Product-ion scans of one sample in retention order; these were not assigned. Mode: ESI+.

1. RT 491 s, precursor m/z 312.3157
88.0443,0.040  123.0198,0.036
137.0346,0.082  155.0595,0.042
193.0615,0.040  211.0768,0.036
227.0266,0.040  237.0940,0.067
310.2973,0.176  312.3148,1.000

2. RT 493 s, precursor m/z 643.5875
120.9894,0.728  121.9882,0.066
136.9857,0.298  152.9794,0.144
170.9910,0.107  348.1127,0.065
391.3017,0.231  407.2918,0.084
552.2832,0.074  643.5903,1.000

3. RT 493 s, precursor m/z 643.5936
118.9784,0.058  120.9867,0.409
136.9813,0.250  138.9985,0.058
152.9786,0.087  340.1903,0.059
373.2835,0.072  391.2997,0.184
625.5781,0.075  643.5886,1.000

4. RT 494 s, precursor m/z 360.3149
90.9524,0.132  116.0463,0.095
123.0902,0.073  184.8707,0.086
195.0826,0.072  219.0514,0.077
254.8463,0.072  262.1054,0.105
304.1331,0.072  360.3181,1.000

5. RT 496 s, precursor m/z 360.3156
93.0407,0.064  97.0349,0.052
142.0538,0.065  164.9950,0.048
184.8704,0.147  208.0955,0.050
265.0865,0.070  306.2419,0.051
358.2114,0.069  360.3141,1.000

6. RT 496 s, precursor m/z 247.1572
83.0282,0.022  107.0341,0.030
109.0771,0.021  124.0610,1.000
125.0642,0.076  148.0643,0.047
165.0933,0.123  189.0933,0.045
206.1190,0.050

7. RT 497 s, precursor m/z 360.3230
123.0150,0.648  123.0548,0.648
132.9619,0.648  213.0326,1.000
225.0939,0.630  241.0816,0.722
273.1309,0.667  296.7999,0.648
311.1902,0.685  337.8747,0.648

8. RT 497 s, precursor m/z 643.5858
118.9725,0.092  120.9865,0.468
121.9882,0.092  136.9841,0.363
152.9802,0.206  391.2976,0.207
392.3020,0.105  641.3105,0.071
641.5037,0.092  643.5895,1.000

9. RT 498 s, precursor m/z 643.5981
120.9881,0.545  122.9892,0.079
136.9815,0.102  152.9826,0.128
156.9915,0.090  307.1743,0.092
374.2921,0.108  391.3005,0.211
392.2937,0.113  643.5893,1.000

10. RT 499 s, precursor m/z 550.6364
99.1091,0.392  100.0531,0.333
102.0724,0.400  123.0161,0.609
223.0518,0.342  263.0941,0.350
291.1596,0.400  298.3343,1.000
513.2962,0.400  548.6221,0.375

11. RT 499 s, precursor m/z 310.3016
80.9169,0.431  111.0938,0.336
123.0144,0.399  140.8820,0.563
143.1036,0.272  151.1267,0.336
163.0496,0.361  293.2786,0.278
308.2356,0.278  310.3008,1.000

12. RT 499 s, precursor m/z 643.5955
118.9713,0.169  120.9855,0.749
121.9857,0.153  136.9834,0.161
152.9835,0.091  170.9934,0.106
281.1288,0.163  391.2948,0.283
422.7759,0.097  643.5914,1.000

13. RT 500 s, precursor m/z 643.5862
120.9877,0.557  136.9842,0.206
170.9412,0.051  184.8698,0.060
256.1022,0.049  373.2862,0.049
391.2949,0.255  392.3051,0.059
641.3130,0.065  643.5873,1.000

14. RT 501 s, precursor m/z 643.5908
120.9884,0.290  136.9836,0.153
152.9808,0.114  154.9936,0.052
309.1177,0.047  373.2896,0.083
391.3016,0.132  392.2960,0.120
641.4971,0.051  643.5867,1.000

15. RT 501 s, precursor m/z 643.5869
118.9711,0.243  120.9877,0.650
121.9890,0.217  136.9841,0.450
152.9796,0.250  373.2881,0.122
391.2983,0.313  393.3007,0.135
625.5703,0.233  643.5875,1.000

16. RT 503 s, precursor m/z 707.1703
98.0414,0.058  108.0270,0.064
355.0572,0.073  357.0626,0.098
381.2929,0.061  389.2241,0.060
517.3336,0.063  583.3888,0.061
705.4368,0.104  707.1703,1.000

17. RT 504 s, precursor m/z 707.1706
191.0081,0.043  195.0815,0.053
267.9798,0.023  283.1767,0.034
309.1224,0.025  355.0544,0.027
371.0965,0.036  447.1146,0.023
691.5801,0.023  707.1713,1.000

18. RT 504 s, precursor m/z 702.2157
223.0457,0.290  266.9840,0.256
268.9775,0.354  281.0384,1.000
299.0487,0.333  341.0035,0.374
355.0612,0.936  357.0693,0.259
371.0898,0.758  445.1157,0.758

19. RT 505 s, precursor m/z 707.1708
224.0496,0.014  297.0715,0.013
357.0629,0.016  372.0938,0.013
373.0922,0.026  431.0890,0.014
447.1126,0.012  643.5704,0.012
704.2159,0.013  707.1712,1.000

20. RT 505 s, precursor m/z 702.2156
207.0149,0.303  223.0485,0.489
266.9850,0.432  281.0397,0.458
299.0496,0.577  355.0624,1.000
356.0677,0.397  371.0927,0.987
372.1025,0.272  445.1150,0.719

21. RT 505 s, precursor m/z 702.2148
207.0142,0.338  223.0438,0.501
266.9857,0.433  281.0368,0.442
299.0509,0.356  355.0599,0.997
371.0923,1.000  373.0901,0.276
429.0871,0.296  445.1129,0.506

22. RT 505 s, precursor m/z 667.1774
120.9879,0.453  136.9847,0.304
355.0612,0.305  359.0186,0.350
360.0209,0.174  361.0209,0.172
429.0835,1.000  430.0901,0.331
507.4096,0.179  643.5934,0.489

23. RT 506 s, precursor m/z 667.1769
120.9875,0.452  136.9856,0.252
341.0081,0.216  355.0612,0.303
429.0853,0.688  430.0815,0.305
431.0799,0.220  643.5837,1.000
644.5903,0.350  645.5826,0.434

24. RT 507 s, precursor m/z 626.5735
118.9722,0.073  120.9871,0.285
136.9830,0.171  137.9843,0.079
152.9848,0.092  371.0988,0.064
391.3043,0.108  622.0333,0.059
623.0302,1.000  624.0347,0.332

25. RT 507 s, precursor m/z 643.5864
120.9869,0.223  136.9845,0.076
152.9805,0.101  238.0990,0.031
256.1220,0.033  391.3027,0.136
392.2996,0.076  626.5994,0.034
641.3358,0.045  643.5878,1.000

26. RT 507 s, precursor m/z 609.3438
223.0530,0.110  282.1257,0.112
309.1712,0.108  313.1538,0.127
478.5403,0.264  495.0023,0.110
544.1423,0.142  577.5467,0.108
604.6921,0.108  609.3375,1.000

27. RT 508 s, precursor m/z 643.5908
120.9864,0.627  121.9882,0.199
122.9854,0.105  136.9841,0.494
152.9790,0.126  170.9938,0.184
391.3018,0.216  393.2924,0.109
641.3097,0.123  643.5914,1.000

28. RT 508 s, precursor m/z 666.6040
120.9883,0.656  122.9864,0.186
136.9856,0.468  269.1235,0.161
355.0615,0.152  391.3031,0.278
507.4086,0.274  643.5925,1.000
644.5909,0.317  645.5850,0.258

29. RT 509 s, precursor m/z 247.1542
83.0286,0.027  107.9372,0.029
124.0615,1.000  125.0636,0.108
148.0632,0.060  189.0914,0.020
206.1245,0.052  247.1536,0.119

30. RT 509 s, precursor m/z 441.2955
81.0374,0.143  123.0158,0.295
138.0349,0.196  224.0482,0.143
235.1170,0.212  277.0546,0.151
292.2273,0.132  399.2129,0.154
439.2001,0.212  441.2935,1.000

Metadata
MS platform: maXis
Study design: Evaluation of a fecal sampling kit by LC-MS, comparing swab storage solutions of 95% versus 100% ethanol. Kit components (swabs, solutions) and solvents were run as blanks alongside human fecal swab samples.
Run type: blank
Data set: 20200205 FecalKit LCMS Evaluation
Tags: fecal, swabs
